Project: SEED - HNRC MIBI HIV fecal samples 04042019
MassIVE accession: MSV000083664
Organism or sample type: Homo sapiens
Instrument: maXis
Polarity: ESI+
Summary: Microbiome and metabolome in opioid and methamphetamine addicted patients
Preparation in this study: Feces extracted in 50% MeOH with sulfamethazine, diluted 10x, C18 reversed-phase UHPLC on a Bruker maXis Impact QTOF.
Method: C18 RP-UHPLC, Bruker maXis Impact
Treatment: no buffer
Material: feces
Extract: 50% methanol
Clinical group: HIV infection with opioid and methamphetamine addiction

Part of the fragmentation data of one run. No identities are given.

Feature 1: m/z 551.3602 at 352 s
(136.1125, 32)  (180.1025, 100)  (181.1059, 10)  (259.1796, 18)  (260.1823, 4)  (426.2823, 6)  (548.3643, 15)  (549.3570, 12)

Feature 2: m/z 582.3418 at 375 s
(162.0552, 100)  (163.0578, 9)  (190.0507, 47)  (191.0539, 8)  (208.0608, 57)  (209.0650, 8)  (357.2806, 14)

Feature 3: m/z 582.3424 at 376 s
(162.0553, 100)  (163.0570, 10)  (190.0504, 46)  (191.0532, 6)  (208.0609, 71)  (209.0639, 11)  (357.2786, 13)  (358.2838, 5)

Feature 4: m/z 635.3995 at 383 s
(134.0605, 9)  (152.0697, 5)  (323.1907, 3)  (337.1431, 3)  (343.1961, 4)  (577.3956, 9)  (632.4127, 3)  (633.4340, 7)  (635.3994, 100)

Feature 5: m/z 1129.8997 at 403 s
(323.2739, 4)  (341.2843, 14)  (359.2949, 100)  (360.2982, 27)

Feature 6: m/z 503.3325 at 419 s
(109.0997, 10)  (131.0870, 8)  (139.1107, 8)  (145.1022, 8)  (243.1768, 8)  (257.1624, 15)  (279.1552, 18)  (487.3255, 8)  (501.3209, 39)  (501.3749, 13)  (503.3314, 100)

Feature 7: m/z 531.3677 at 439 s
(163.1479, 7)  (205.1570, 5)  (241.1794, 4)  (279.2330, 4)  (281.1740, 9)  (311.1928, 7)  (443.2412, 9)  (444.2567, 5)  (513.3580, 6)  (515.3722, 10)  (529.3431, 15)  (531.3700, 100)

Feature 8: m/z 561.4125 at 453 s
(95.0860, 5)  (541.3868, 4)  (543.3942, 7)  (544.4070, 5)  (558.3822, 11)  (559.3965, 86)  (559.5190, 4)  (561.4106, 100)

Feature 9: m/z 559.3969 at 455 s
(285.1551, 5)  (500.1355, 6)  (525.2835, 6)  (543.4008, 21)  (544.4040, 6)  (556.3706, 4)  (557.3778, 30)  (559.3980, 100)

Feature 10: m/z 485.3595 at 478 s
(485.1099, 4)  (485.3591, 100)

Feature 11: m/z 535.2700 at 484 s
(93.0718, 6)  (120.9654, 23)  (142.0273, 9)  (164.0094, 32)  (311.2231, 12)  (343.2691, 7)  (533.3792, 7)  (535.2704, 100)

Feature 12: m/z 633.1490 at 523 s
(223.0630, 2)  (224.0640, 2)  (268.0046, 1)  (268.9959, 1)  (283.0461, 1)  (287.0088, 1)  (299.0665, 2)  (301.0637, 1)  (343.0184, 1)  (355.0665, 3)  (356.0678, 2)  (357.0693, 6)  (373.1012, 1)  (633.1489, 100)

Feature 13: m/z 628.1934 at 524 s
(149.0444, 10)  (223.0630, 41)  (224.0633, 10)  (225.0465, 11)  (266.9987, 24)  (281.0497, 26)  (285.0082, 30)  (299.0610, 33)  (341.0176, 12)  (355.0690, 100)  (356.0679, 36)  (357.0669, 25)  (359.0326, 13)  (371.1021, 22)

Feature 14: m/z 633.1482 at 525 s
(224.0605, 3)  (268.9970, 3)  (333.1182, 3)  (356.0710, 4)  (357.0685, 4)  (633.1486, 100)

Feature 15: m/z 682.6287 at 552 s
(262.2538, 26)  (263.2460, 9)  (280.2656, 30)  (298.2775, 21)  (312.2889, 10)  (341.0188, 12)  (355.0663, 30)  (359.0314, 11)  (371.1050, 10)  (538.5189, 100)  (539.5258, 63)  (646.6094, 9)  (664.6251, 48)  (665.6224, 18)

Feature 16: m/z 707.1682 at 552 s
(223.0652, 2)  (225.0619, 1)  (268.0016, 1)  (283.0467, 1)  (285.0089, 1)  (355.0679, 2)  (356.0759, 2)  (357.0688, 4)  (373.0980, 1)  (431.0866, 1)  (538.5224, 2)  (704.6154, 3)  (705.6226, 2)  (707.1680, 100)

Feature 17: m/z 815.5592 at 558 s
(342.7764, 4)  (552.5307, 5)  (553.5347, 3)  (587.5466, 3)  (815.5589, 100)

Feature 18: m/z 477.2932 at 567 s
(147.1181, 11)  (184.8876, 7)  (251.0424, 5)  (253.0433, 100)  (254.0447, 15)  (271.0517, 4)  (307.1102, 4)  (309.1044, 57)  (310.1103, 14)  (365.1668, 21)  (366.1736, 10)  (461.2601, 5)

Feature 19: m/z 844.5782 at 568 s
(80.9481, 2)  (233.1779, 2)  (284.8150, 4)  (546.6406, 2)  (662.6401, 4)  (844.5782, 100)

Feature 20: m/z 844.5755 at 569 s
(662.6393, 2)  (681.6558, 3)  (706.6271, 2)  (844.5809, 100)

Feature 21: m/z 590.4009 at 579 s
(138.9078, 4)  (184.8889, 8)  (587.5482, 100)  (588.4878, 5)  (588.5479, 40)  (590.3989, 74)

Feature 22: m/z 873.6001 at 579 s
(704.6149, 2)  (871.5641, 2)  (873.6013, 100)

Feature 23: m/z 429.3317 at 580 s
(109.1046, 4)  (149.0978, 4)  (151.0761, 8)  (163.1147, 5)  (165.0923, 14)  (177.0886, 5)  (184.8908, 5)  (191.1050, 6)  (205.1264, 4)  (333.0530, 3)  (427.3093, 6)  (429.3326, 100)

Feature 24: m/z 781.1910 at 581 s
(223.0635, 4)  (225.0417, 2)  (281.0514, 3)  (282.0529, 3)  (300.0620, 2)  (355.0739, 8)  (356.0697, 6)  (357.0677, 6)  (359.0353, 2)  (360.0267, 2)  (429.3344, 3)  (430.0895, 2)  (431.0896, 4)  (781.1865, 100)

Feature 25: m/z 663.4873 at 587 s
(184.8920, 10)  (264.2680, 45)  (265.2729, 16)  (282.2805, 7)  (284.8145, 17)  (342.7785, 5)  (421.2691, 15)  (495.2695, 7)  (576.4648, 21)  (577.4590, 8)  (646.4825, 7)  (660.5881, 11)  (663.4915, 100)

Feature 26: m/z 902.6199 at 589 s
(621.4150, 2)  (902.6232, 100)

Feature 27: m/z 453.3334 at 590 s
(184.8886, 9)  (187.0374, 100)  (188.0399, 13)  (453.3271, 12)

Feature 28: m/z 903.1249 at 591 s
(218.9224, 2)  (226.9527, 2)  (730.4919, 2)  (731.5083, 3)  (734.4962, 2)  (901.5878, 3)  (903.1234, 100)

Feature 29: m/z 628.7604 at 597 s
(300.8085, 4)  (443.3494, 3)  (625.4061, 5)  (628.7582, 100)

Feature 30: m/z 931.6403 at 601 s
(216.9223, 3)  (931.6443, 100)

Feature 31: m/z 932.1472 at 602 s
(565.4940, 2)  (929.2249, 3)  (932.1444, 100)

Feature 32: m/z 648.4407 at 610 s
(206.8982, 1)  (216.9232, 2)  (218.9192, 1)  (226.9506, 2)  (563.3829, 1)  (592.5295, 1)  (648.4397, 100)

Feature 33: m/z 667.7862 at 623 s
(128.9541, 1)  (389.2501, 1)  (438.2886, 1)  (447.3000, 1)  (525.3466, 1)  (563.3854, 1)  (612.4536, 1)  (621.4158, 1)  (664.6065, 1)  (665.6124, 1)  (667.7864, 100)

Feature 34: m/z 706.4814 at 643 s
(216.9264, 3)  (226.9532, 4)  (675.4866, 3)  (686.8102, 5)  (687.1323, 3)  (696.9582, 2)  (703.5871, 2)  (706.4833, 100)

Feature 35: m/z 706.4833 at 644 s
(80.9474, 1)  (226.9541, 1)  (675.4943, 2)  (687.1392, 1)  (703.5076, 3)  (703.7066, 1)  (704.5177, 1)  (706.4818, 100)

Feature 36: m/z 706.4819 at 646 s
(80.9491, 1)  (99.0816, 1)  (226.9524, 1)  (389.2493, 1)  (409.2701, 1)  (447.2928, 1)  (496.3240, 1)  (653.5294, 1)  (675.5008, 2)  (686.8032, 1)  (703.6985, 1)  (704.7163, 1)  (706.4814, 100)

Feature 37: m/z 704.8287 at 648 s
(216.9229, 25)  (419.2546, 88)  (429.7875, 23)  (495.2665, 84)  (496.2704, 30)  (551.3297, 100)  (552.3264, 42)  (607.3913, 93)  (608.3855, 35)  (663.4493, 83)  (701.4128, 40)  (701.5055, 82)  (701.8176, 39)  (702.5067, 77)

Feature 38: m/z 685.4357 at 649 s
(685.4352, 100)

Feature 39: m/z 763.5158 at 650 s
(101.0710, 100)  (102.0740, 8)  (701.5130, 4)  (706.1443, 10)  (706.4805, 16)  (706.8203, 7)  (707.1483, 5)

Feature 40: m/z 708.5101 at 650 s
(706.1479, 80)  (706.4823, 100)  (706.8166, 63)

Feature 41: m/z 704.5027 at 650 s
(226.9519, 47)  (419.2469, 19)  (495.2689, 59)  (496.2689, 17)  (551.3245, 74)  (552.3303, 28)  (607.3895, 100)  (608.3996, 22)  (621.4147, 22)  (663.4521, 54)  (701.4082, 23)  (701.5068, 62)  (702.4207, 24)  (702.5050, 44)

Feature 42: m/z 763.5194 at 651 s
(101.0708, 100)  (102.0726, 6)  (216.9217, 5)  (226.9510, 13)  (706.1473, 17)  (706.4795, 15)  (706.6385, 5)  (706.8173, 14)  (707.1497, 9)

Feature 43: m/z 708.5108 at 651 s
(706.1472, 88)  (706.4822, 100)  (706.8162, 65)

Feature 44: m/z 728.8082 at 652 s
(685.4354, 100)  (686.4390, 55)  (687.4421, 11)  (706.1518, 11)  (706.4794, 12)  (706.8146, 8)  (707.1483, 6)  (725.4944, 6)  (725.8282, 7)  (726.5017, 6)

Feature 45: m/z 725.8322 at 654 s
(216.9242, 7)  (226.9516, 10)  (685.4325, 100)  (686.4356, 39)  (687.4406, 10)  (706.1496, 23)  (706.4830, 19)  (706.8149, 11)  (725.8285, 46)

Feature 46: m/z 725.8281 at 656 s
(158.9637, 2)  (216.9233, 2)  (226.9511, 4)  (256.9619, 2)  (685.4386, 24)  (686.4374, 11)  (687.4442, 4)  (706.1466, 9)  (706.4882, 5)  (706.8192, 2)  (722.2352, 4)  (722.9634, 2)  (723.4752, 2)  (725.8300, 100)

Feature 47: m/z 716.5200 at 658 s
(117.0918, 3)  (157.1069, 3)  (342.2229, 3)  (380.2468, 6)  (389.2520, 3)  (409.2722, 5)  (438.2888, 5)  (447.2984, 3)  (460.2795, 23)  (461.2781, 7)  (467.3091, 4)  (496.3307, 5)  (496.8347, 4)  (716.5200, 100)

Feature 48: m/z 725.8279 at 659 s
(216.9216, 1)  (218.9265, 1)  (226.9523, 1)  (409.2671, 1)  (438.2834, 1)  (447.2960, 1)  (496.8254, 1)  (685.4312, 8)  (686.4374, 2)  (706.1398, 1)  (706.4881, 1)  (706.8095, 1)  (725.8285, 100)

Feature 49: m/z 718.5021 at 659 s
(351.2248, 17)  (380.2402, 14)  (389.2518, 10)  (409.2712, 14)  (438.2848, 13)  (447.2891, 11)  (460.2828, 25)  (467.3105, 29)  (467.8109, 13)  (496.3341, 16)  (496.8390, 11)  (505.3304, 10)  (525.3483, 10)  (716.5239, 100)

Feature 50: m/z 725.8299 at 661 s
(216.9220, 1)  (226.9524, 1)  (467.3066, 1)  (685.4351, 5)  (686.4391, 2)  (687.4441, 1)  (706.1519, 1)  (722.2211, 1)  (722.4738, 1)  (725.8299, 100)

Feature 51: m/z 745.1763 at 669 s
(158.9628, 5)  (216.9251, 5)  (218.9198, 6)  (226.9540, 4)  (725.4987, 34)  (725.8348, 28)  (726.1656, 20)  (726.4921, 8)  (745.1771, 100)

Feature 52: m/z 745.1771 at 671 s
(158.9664, 2)  (216.9240, 3)  (218.9188, 2)  (621.4802, 2)  (725.4966, 7)  (725.7202, 4)  (725.8303, 6)  (726.1626, 6)  (740.9745, 2)  (741.5119, 3)  (745.1777, 100)

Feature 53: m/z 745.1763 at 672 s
(140.0681, 1)  (226.9526, 2)  (336.9279, 1)  (447.2959, 1)  (699.7029, 1)  (725.4941, 2)  (725.8347, 2)  (726.1644, 3)  (726.4852, 1)  (726.8466, 1)  (735.9966, 1)  (742.9897, 1)  (745.1761, 100)

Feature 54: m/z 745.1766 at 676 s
(186.1223, 1)  (226.9521, 1)  (554.3683, 1)  (725.4906, 1)  (745.1760, 100)

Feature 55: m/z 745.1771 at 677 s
(186.1245, 1)  (409.2646, 1)  (467.3097, 1)  (496.3262, 1)  (506.3390, 1)  (559.5098, 1)  (612.4177, 1)  (745.1771, 100)

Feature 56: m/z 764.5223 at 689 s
(158.9637, 3)  (226.9536, 3)  (362.9293, 2)  (467.3098, 1)  (554.3618, 1)  (744.8543, 2)  (745.1683, 2)  (745.5069, 3)  (762.2535, 3)  (764.5222, 100)

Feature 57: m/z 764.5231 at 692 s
(158.9643, 1)  (186.1229, 1)  (216.9212, 1)  (226.9505, 2)  (409.2632, 1)  (438.2870, 1)  (467.3103, 1)  (496.3231, 1)  (759.2210, 1)  (762.2452, 1)  (762.4981, 1)  (762.7463, 1)  (764.5251, 100)

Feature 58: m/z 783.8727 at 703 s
(158.9636, 3)  (226.9520, 4)  (764.1944, 12)  (764.5347, 8)  (764.8522, 9)  (781.1796, 6)  (782.1951, 7)  (783.8723, 100)

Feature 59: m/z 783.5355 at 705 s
(175.0404, 2)  (226.9526, 7)  (389.2485, 2)  (467.3081, 2)  (496.3292, 2)  (764.1912, 4)  (764.5165, 4)  (764.8488, 3)  (765.1874, 2)  (779.8879, 2)  (781.1813, 4)  (783.5345, 100)

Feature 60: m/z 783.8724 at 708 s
(187.0391, 2)  (226.9525, 3)  (467.3189, 1)  (525.3520, 1)  (764.1962, 1)  (764.5316, 1)  (764.8634, 1)  (781.1833, 2)  (782.1832, 1)  (783.8718, 100)
